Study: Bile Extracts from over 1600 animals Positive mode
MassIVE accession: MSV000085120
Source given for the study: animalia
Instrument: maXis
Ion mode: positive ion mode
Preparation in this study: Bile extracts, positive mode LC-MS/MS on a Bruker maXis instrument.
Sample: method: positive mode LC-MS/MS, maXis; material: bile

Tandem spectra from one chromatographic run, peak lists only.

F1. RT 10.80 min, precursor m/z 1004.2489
158.9646 12
167.0561 7
225.0394 8
226.0466 7
226.9519 36
231.1073 7
362.9317 7
430.9155 27
498.8953 7
668.3848 7
868.6672 11
869.6838 12
870.6351 11
1001.4459 7
1002.2272 19
1004.2353 100

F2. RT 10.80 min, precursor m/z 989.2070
158.9586 11
167.0546 11
225.0200 6
226.9507 29
301.0623 7
311.0237 6
357.0698 6
362.9341 9
416.0408 7
718.5648 6
850.5764 9
850.6724 12
851.6207 6
851.6653 7
852.6680 9
987.2167 84
987.4402 7
989.2014 100

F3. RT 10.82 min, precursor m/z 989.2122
158.9631 9
223.0643 7
225.0472 5
226.9468 23
239.0938 6
430.9129 6
445.8548 5
447.8812 5
494.9698 5
596.9755 5
850.6138 11
850.6834 22
851.6704 12
852.6638 8
854.6163 6
987.0468 6
987.2080 74
989.2071 100

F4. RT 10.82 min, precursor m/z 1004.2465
158.9606 20
167.0577 12
207.1235 7
226.9530 60
239.0942 8
294.9410 12
356.0584 7
362.9404 22
368.9308 8
421.0047 9
430.8696 7
430.9056 10
868.6755 21
869.6526 8
1004.2404 100

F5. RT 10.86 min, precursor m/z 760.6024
158.9620 11
167.0536 5
184.0748 12
216.9223 34
226.9526 37
241.0441 5
284.9211 6
304.9040 6
688.6299 7
689.6315 5
692.4676 7
692.6087 100
693.4811 6
693.6157 61
694.5625 9
694.6047 11
700.5164 5
758.7365 5

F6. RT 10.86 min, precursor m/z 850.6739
226.9494 10
373.0808 6
378.9139 7
422.9178 6
425.9963 6
476.2815 5
584.9616 5
850.6699 100

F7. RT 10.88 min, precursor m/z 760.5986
155.0831 3
158.9446 3
158.9637 7
167.0531 3
184.0712 8
216.9183 11
226.9502 17
294.9371 4
299.0645 5
352.8940 3
354.8885 4
649.6305 4
689.5891 5
691.4777 4
692.6157 100
693.6086 43
694.6234 12
714.6031 3

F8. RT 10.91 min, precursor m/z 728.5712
158.9625 5
226.9500 12
256.9194 5
445.2792 4
593.4039 5
594.4952 5
660.3849 6
660.4362 5
660.5860 100
661.4840 8
661.5218 10
661.5891 47
662.4540 5
662.5931 26
663.5892 11
685.4036 16
685.4426 14
686.4325 15

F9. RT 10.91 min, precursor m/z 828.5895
134.9972 6
158.9703 7
216.9160 7
226.9463 15
264.2591 13
352.8953 6
416.9261 5
526.2718 10
630.6198 9
689.5912 5
692.5096 7
692.6159 100
693.6154 62
694.6157 15
763.1647 7
765.1904 5
824.6583 7

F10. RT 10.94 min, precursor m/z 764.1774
167.0537 7
168.0583 3
227.0411 3
239.0971 5
240.0963 3
241.0921 4
299.0551 8
300.0571 8
301.0594 8
302.0584 3
359.0186 4
360.0266 3
361.0251 6
362.0148 3
417.0347 3
692.6052 3
693.6181 4
764.1759 100

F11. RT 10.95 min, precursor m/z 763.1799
167.0565 7
225.0433 4
226.0434 3
239.0951 6
240.0939 2
299.0620 11
300.0609 7
301.0565 8
355.0723 3
356.0676 3
359.0277 6
360.0267 5
361.0228 5
415.0423 2
416.0381 3
417.0356 3
692.6150 4
763.1786 100

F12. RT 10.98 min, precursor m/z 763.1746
149.0431 2
167.0534 8
225.0434 3
239.0942 7
241.0891 3
281.0501 3
299.0583 11
300.0593 7
301.0567 7
357.0623 2
359.0253 7
360.0256 4
361.0246 6
415.0343 3
417.0335 3
431.0877 2
692.6088 3
763.1730 100

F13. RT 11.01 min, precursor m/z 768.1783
158.9598 6
226.9516 12
294.9368 2
764.1761 41
765.1733 100
766.1740 79
768.1688 15

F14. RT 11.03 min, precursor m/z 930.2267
146.9795 3
158.9600 5
213.0078 5
226.9570 23
474.9594 3
518.9788 4
588.9026 3
657.6250 4
682.5674 3
930.2322 100

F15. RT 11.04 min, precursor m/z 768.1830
158.9298 3
158.9629 2
226.9531 38
227.9552 3
272.0281 2
294.9331 4
362.9218 4
430.8925 3
630.5385 2
630.5793 3
764.1823 27
765.0303 8
765.1765 100
766.1730 69

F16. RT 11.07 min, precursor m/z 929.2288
226.9534 27
270.9704 7
294.9458 13
324.9300 8
326.9462 7
407.0855 7
929.2278 100

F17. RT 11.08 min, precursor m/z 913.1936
226.9611 3
239.0948 4
240.0855 4
243.9339 3
268.9463 4
342.0490 3
355.0805 4
357.0666 3
361.0155 4
911.1339 8
911.2251 19
913.2049 100

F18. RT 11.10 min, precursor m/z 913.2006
149.0420 7
158.9669 8
226.9471 13
239.0960 13
300.0656 14
301.0681 6
356.0899 5
359.0526 6
405.0850 5
438.9288 5
776.9999 6
842.6117 5
850.6757 7
911.1498 10
911.2119 25
913.2039 100

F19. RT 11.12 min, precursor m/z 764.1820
167.0571 6
168.0548 4
169.0554 4
225.0428 7
226.0454 4
226.9517 4
239.0998 8
240.0990 5
241.0906 6
299.0637 11
300.0656 11
301.0562 14
302.0618 5
356.0695 5
361.0217 9
362.0177 5
431.0880 4
764.1803 100

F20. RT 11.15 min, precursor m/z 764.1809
167.0564 11
225.0444 12
226.9485 12
227.0426 5
239.0928 13
241.0898 5
299.0648 10
300.0600 13
301.0601 10
302.0623 5
357.0649 5
359.0149 8
361.0310 12
362.0143 8
417.0277 7
418.0239 5
431.0808 5
764.1766 100

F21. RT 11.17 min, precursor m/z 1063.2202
167.0481 6
226.9461 15
239.0898 8
240.0865 10
299.0542 7
355.0713 5
431.0664 5
474.9393 5
743.9601 6
927.0880 6
927.1355 6
927.2483 28
928.2450 19
929.2327 19
930.2488 24
996.6744 8
996.7604 9
1063.2128 100

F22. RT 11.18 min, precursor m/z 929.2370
216.9202 17
225.0657 7
226.9582 15
305.0019 7
356.0465 7
358.0511 5
361.0318 7
374.1071 7
388.9347 5
925.6541 5
927.1025 6
927.2444 68
929.2432 100

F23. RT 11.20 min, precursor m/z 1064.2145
116.0650 7
226.9538 12
239.0995 7
241.0927 10
481.2106 9
927.1906 10
927.2539 17
928.1965 17
928.2484 23
929.2528 23
930.2358 13
930.2883 6
931.1917 7
996.7272 17
997.7127 10
997.7819 9
998.7269 8
1064.2126 100

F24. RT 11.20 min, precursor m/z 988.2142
158.9607 5
167.0582 11
225.0509 5
226.9476 20
239.0876 9
240.0941 6
357.0738 6
362.9375 5
371.0934 8
420.9865 6
850.6118 13
850.6716 15
851.6674 10
852.7182 7
921.7526 6
922.7547 13
984.7535 6
988.2128 100

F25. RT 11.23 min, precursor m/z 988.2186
167.0553 55
226.9493 64
239.0969 22
240.0765 31
299.0654 47
300.0600 32
302.0547 25
355.0567 32
357.0599 23
359.0704 37
362.9494 22
374.0809 24
375.0765 41
850.6725 100
851.6399 29
852.6594 31
921.7310 49
922.7730 24

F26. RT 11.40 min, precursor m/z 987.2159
223.0622 8
226.9502 6
299.0575 18
300.0574 7
355.0682 25
356.0323 6
356.0703 19
357.0610 10
359.0078 6
359.0285 9
360.0349 7
361.0296 6
371.0976 6
374.0764 7
429.0971 8
852.6848 6
921.7620 8
987.2173 100

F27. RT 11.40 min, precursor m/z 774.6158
158.9402 7
158.9636 25
159.9684 6
162.0414 7
226.9067 6
226.9484 47
228.9541 6
255.1452 6
304.1775 6
336.9151 6
362.8806 6
362.9181 11
367.1055 7
706.5069 14
706.6328 100
707.5493 10
707.6262 47
708.6416 16

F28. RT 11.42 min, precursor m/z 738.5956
135.9949 3
158.9743 2
167.0585 3
226.9138 2
226.9519 9
299.0540 3
477.7217 3
669.3572 2
670.3891 2
670.6066 100
670.9784 3
671.3845 3
671.4871 3
671.6066 41
672.6254 9
673.5566 3
674.6016 16

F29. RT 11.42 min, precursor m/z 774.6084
134.9924 7
156.9834 8
158.9649 23
175.0856 6
200.9503 6
223.0626 6
226.9553 42
274.9436 6
362.9357 6
378.2711 6
706.4831 6
706.6237 100
707.6318 55
708.6201 11
709.6049 7
728.5927 7
729.6312 6

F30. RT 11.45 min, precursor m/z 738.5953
158.9581 3
164.0076 3
226.9601 5
239.0704 2
411.1926 2
670.3591 2
670.4440 4
670.6046 100
671.6049 38
672.5201 2
672.5992 11
673.6255 3
674.4943 2
674.5978 10
